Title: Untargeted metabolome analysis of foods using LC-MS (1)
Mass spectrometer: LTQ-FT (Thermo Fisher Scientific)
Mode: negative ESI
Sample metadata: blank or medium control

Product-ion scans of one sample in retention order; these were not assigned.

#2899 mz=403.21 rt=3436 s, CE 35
m/z (Th) | rel. int.
--- | ---
162.86 | 9
181.12 | 7
239.01 | 9
257.15 | 10
260.93 | 11
273.05 | 6
274.99 | 11
281.02 | 9
290.22 | 9
293.02 | 7
307.00 | 37
309.23 | 6
310.90 | 28
316.02 | 23
319.35 | 9
339.28 | 21
351.20 | 8
355.96 | 10
357.01 | 99
358.14 | 63
359.09 | 23
365.25 | 5
366.13 | 21
373.26 | 16
374.99 | 31
385.17 | 100
385.92 | 43
394.27 | 25

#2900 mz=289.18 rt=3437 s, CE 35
m/z (Th) | rel. int.
--- | ---
245.00 | 4
253.01 | 4
271.26 | 100
273.32 | 3

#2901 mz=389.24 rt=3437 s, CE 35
m/z (Th) | rel. int.
--- | ---
138.95 | 3
158.90 | 5
185.30 | 2
191.28 | 2
203.00 | 5
220.07 | 3
253.03 | 7
259.23 | 2
271.48 | 3
273.26 | 4
291.21 | 3
293.09 | 23
299.29 | 6
301.59 | 3
303.36 | 3
329.12 | 2
335.47 | 2
336.11 | 4
343.17 | 41
345.13 | 19
345.96 | 5
346.97 | 4
352.31 | 3
353.35 | 31
360.79 | 2
369.25 | 3
371.27 | 100
388.86 | 5

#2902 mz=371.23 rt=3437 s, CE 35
m/z (Th) | rel. int.
--- | ---
143.26 | 2
151.22 | 3
196.95 | 3
205.09 | 3
249.27 | 5
275.70 | 3
309.39 | 4
325.25 | 10
326.53 | 3
327.21 | 7
327.95 | 2
335.09 | 4
336.14 | 16
341.39 | 3
343.08 | 5
353.24 | 100
354.09 | 3
355.37 | 11
362.96 | 6

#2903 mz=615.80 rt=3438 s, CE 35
m/z (Th) | rel. int.
--- | ---
192.87 | 12
243.12 | 6
293.04 | 31
331.02 | 8
343.18 | 10
366.11 | 18
368.93 | 16
421.61 | 23
426.48 | 15
457.48 | 18
461.26 | 31
487.40 | 10
514.46 | 55
519.43 | 52
524.99 | 11
529.33 | 27
537.74 | 24
553.40 | 36
554.01 | 12
569.11 | 96
569.77 | 99
570.95 | 26
580.48 | 36
587.39 | 48
597.06 | 100
598.08 | 34
600.20 | 14
601.14 | 51

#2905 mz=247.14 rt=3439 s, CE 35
m/z (Th) | rel. int.
--- | ---
229.10 | 100
231.17 | 2

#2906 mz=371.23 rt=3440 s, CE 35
m/z (Th) | rel. int.
--- | ---
213.15 | 3
217.12 | 3
245.19 | 4
259.47 | 3
269.27 | 2
299.44 | 2
313.32 | 7
325.03 | 23
327.26 | 11
327.96 | 8
329.17 | 8
333.20 | 3
334.28 | 8
335.50 | 17
336.12 | 27
337.71 | 2
353.36 | 100

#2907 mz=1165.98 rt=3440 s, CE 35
m/z (Th) | rel. int.
--- | ---
906.08 | 10
1006.10 | 100
1018.61 | 4
1122.25 | 13
1148.36 | 8
1156.90 | 5

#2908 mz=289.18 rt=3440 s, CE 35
m/z (Th) | rel. int.
--- | ---
243.14 | 2
245.13 | 2
271.19 | 100
273.19 | 4

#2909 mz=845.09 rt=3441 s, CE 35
m/z (Th) | rel. int.
--- | ---
545.99 | 21
675.75 | 98
701.60 | 56
708.93 | 56
741.93 | 100
771.08 | 63
787.70 | 89
791.24 | 44
798.99 | 28
804.66 | 72
824.37 | 27
826.23 | 37
836.40 | 31

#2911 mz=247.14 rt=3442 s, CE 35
m/z (Th) | rel. int.
--- | ---
229.11 | 100
231.22 | 2

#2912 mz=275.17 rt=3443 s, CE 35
m/z (Th) | rel. int.
--- | ---
231.02 | 3
257.22 | 100
259.34 | 3

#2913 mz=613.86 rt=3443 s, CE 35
m/z (Th) | rel. int.
--- | ---
187.97 | 8
227.37 | 8
293.39 | 17
341.22 | 11
347.53 | 11
358.96 | 23
374.95 | 9
444.01 | 11
457.45 | 15
468.92 | 7
472.21 | 12
494.34 | 9
522.91 | 8
527.20 | 12
541.62 | 12
547.26 | 39
551.99 | 12
556.76 | 44
563.40 | 8
567.75 | 100
570.73 | 14
572.21 | 12
573.28 | 40
577.70 | 25
590.43 | 9
595.00 | 66
595.87 | 47
598.95 | 11

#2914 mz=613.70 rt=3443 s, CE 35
m/z (Th) | rel. int.
--- | ---
199.01 | 14
315.56 | 23
359.23 | 15
412.95 | 22
417.04 | 22
454.21 | 15
485.09 | 13
491.51 | 23
517.48 | 33
518.20 | 71
528.17 | 30
539.95 | 32
544.99 | 45
556.87 | 26
559.66 | 36
565.45 | 72
566.99 | 46
568.21 | 68
569.34 | 42
570.28 | 13
575.19 | 34
583.49 | 18
585.27 | 56
594.96 | 100
596.93 | 57
604.46 | 66
605.42 | 87
611.03 | 16

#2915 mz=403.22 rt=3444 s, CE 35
m/z (Th) | rel. int.
--- | ---
152.73 | 7
238.79 | 18
242.16 | 10
274.18 | 16
289.01 | 22
297.27 | 7
298.92 | 9
305.22 | 18
307.14 | 17
310.91 | 6
315.67 | 6
329.22 | 22
338.69 | 12
339.40 | 20
341.17 | 5
343.42 | 6
357.09 | 64
359.18 | 17
360.08 | 6
360.98 | 7
365.15 | 7
367.09 | 25
369.38 | 6
374.85 | 15
385.24 | 100
386.31 | 7
388.08 | 5
401.09 | 7

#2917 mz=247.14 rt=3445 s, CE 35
m/z (Th) | rel. int.
--- | ---
229.12 | 100
231.21 | 2

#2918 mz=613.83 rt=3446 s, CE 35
m/z (Th) | rel. int.
--- | ---
311.02 | 9
337.17 | 7
360.92 | 15
364.40 | 7
406.17 | 25
407.42 | 8
441.23 | 9
497.85 | 22
499.01 | 9
510.33 | 10
526.92 | 45
530.30 | 49
541.23 | 16
542.15 | 21
546.16 | 15
552.37 | 11
554.09 | 16
555.88 | 46
560.13 | 28
567.13 | 36
568.02 | 37
569.13 | 21
570.22 | 14
572.13 | 9
577.76 | 33
593.03 | 21
595.16 | 100
604.35 | 8

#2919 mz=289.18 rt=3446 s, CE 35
m/z (Th) | rel. int.
--- | ---
271.20 | 100
273.30 | 3

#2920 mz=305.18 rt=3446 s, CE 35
m/z (Th) | rel. int.
--- | ---
174.97 | 6
193.15 | 2
221.30 | 3
227.17 | 8
243.26 | 13
251.11 | 3
253.39 | 3
259.00 | 7
261.21 | 10
269.26 | 9
271.11 | 2
287.12 | 100
288.04 | 2
297.60 | 4

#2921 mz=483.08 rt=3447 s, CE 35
m/z (Th) | rel. int.
--- | ---
221.94 | 5
296.97 | 26
305.27 | 14
338.96 | 27
341.36 | 13
347.49 | 6
349.47 | 23
387.32 | 33
403.74 | 7
405.34 | 21
409.87 | 19
415.92 | 9
423.09 | 8
425.42 | 23
436.76 | 22
437.38 | 23
439.19 | 43
446.21 | 77
447.18 | 36
448.19 | 21
452.95 | 12
455.50 | 18
456.12 | 5
460.76 | 11
464.35 | 31
465.31 | 100
465.95 | 40
482.95 | 7

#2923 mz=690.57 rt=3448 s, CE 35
m/z (Th) | rel. int.
--- | ---
451.31 | 11
526.76 | 27
534.66 | 23
549.65 | 20
561.14 | 17
571.00 | 13
593.84 | 42
629.38 | 50
633.32 | 35
634.66 | 14
635.36 | 22
644.13 | 59
645.07 | 50
645.99 | 28
650.86 | 11
654.94 | 10
671.89 | 29
672.98 | 100
673.84 | 19
675.61 | 73
690.59 | 14

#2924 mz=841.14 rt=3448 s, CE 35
m/z (Th) | rel. int.
--- | ---
496.20 | 18
523.30 | 43
691.15 | 58
694.66 | 22
732.63 | 28
761.76 | 37
763.44 | 7
777.09 | 39
778.79 | 51
795.17 | 100
796.28 | 46
812.36 | 22
818.98 | 28
822.74 | 29
839.39 | 15

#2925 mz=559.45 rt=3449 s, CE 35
m/z (Th) | rel. int.
--- | ---
229.43 | 8
357.02 | 9
366.97 | 10
380.22 | 9
418.05 | 11
421.40 | 10
422.94 | 11
430.20 | 11
457.09 | 9
462.96 | 19
465.51 | 16
479.80 | 10
485.00 | 9
495.03 | 12
495.96 | 16
496.92 | 19
501.89 | 15
513.18 | 47
516.17 | 8
518.34 | 8
523.17 | 15
524.03 | 19
525.41 | 8
528.93 | 25
532.16 | 34
541.07 | 100
542.01 | 24
543.72 | 8

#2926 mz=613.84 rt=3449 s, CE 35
m/z (Th) | rel. int.
--- | ---
223.73 | 10
270.16 | 3
291.19 | 5
299.21 | 12
312.00 | 5
377.10 | 13
402.34 | 24
427.97 | 9
468.34 | 7
509.95 | 10
516.82 | 22
517.74 | 8
521.09 | 19
528.05 | 18
545.27 | 8
567.21 | 46
568.03 | 11
568.71 | 36
569.88 | 11
584.76 | 14
585.43 | 16
595.39 | 100
596.28 | 17
598.89 | 10
599.79 | 16
614.05 | 67

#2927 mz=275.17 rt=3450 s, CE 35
m/z (Th) | rel. int.
--- | ---
230.83 | 4
257.19 | 100

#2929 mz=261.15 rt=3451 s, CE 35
m/z (Th) | rel. int.
--- | ---
215.02 | 2
243.14 | 100

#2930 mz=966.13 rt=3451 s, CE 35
m/z (Th) | rel. int.
--- | ---
520.41 | 16
645.29 | 2
805.97 | 100
807.71 | 4
853.35 | 9
900.83 | 21
904.64 | 17
921.46 | 13
924.15 | 3
925.59 | 16
933.61 | 31
947.88 | 31
948.56 | 3

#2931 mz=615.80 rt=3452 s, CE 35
m/z (Th) | rel. int.
--- | ---
249.14 | 16
278.92 | 9
301.19 | 5
304.15 | 6
312.98 | 9
342.45 | 4
414.27 | 12
478.96 | 12
497.30 | 11
498.01 | 12
510.05 | 8
523.22 | 10
525.92 | 8
526.71 | 8
539.37 | 5
547.31 | 16
556.91 | 17
559.67 | 7
569.21 | 49
571.05 | 51
573.16 | 26
579.20 | 14
585.42 | 14
593.80 | 6
596.99 | 20
597.96 | 100
599.38 | 4
606.82 | 62

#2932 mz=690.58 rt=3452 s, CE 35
m/z (Th) | rel. int.
--- | ---
479.28 | 5
491.43 | 10
534.28 | 7
559.10 | 10
598.24 | 22
605.08 | 6
607.00 | 12
621.96 | 5
623.09 | 11
626.26 | 5
628.18 | 17
628.89 | 16
637.58 | 31
644.46 | 100
646.06 | 13
647.22 | 4
654.55 | 16
656.41 | 9
672.49 | 16
673.24 | 29
680.84 | 14
690.64 | 19

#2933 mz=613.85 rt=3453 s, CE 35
m/z (Th) | rel. int.
--- | ---
289.01 | 8
367.08 | 15
396.83 | 9
412.95 | 7
435.15 | 14
451.28 | 12
487.14 | 6
488.80 | 9
495.78 | 7
517.52 | 30
521.29 | 17
539.03 | 8
545.58 | 7
554.48 | 7
558.83 | 9
567.48 | 100
568.24 | 11
569.34 | 9
571.40 | 18
573.96 | 20
577.82 | 21
590.82 | 11
595.37 | 55
596.17 | 68
596.97 | 12
599.04 | 10
601.10 | 96
613.83 | 19
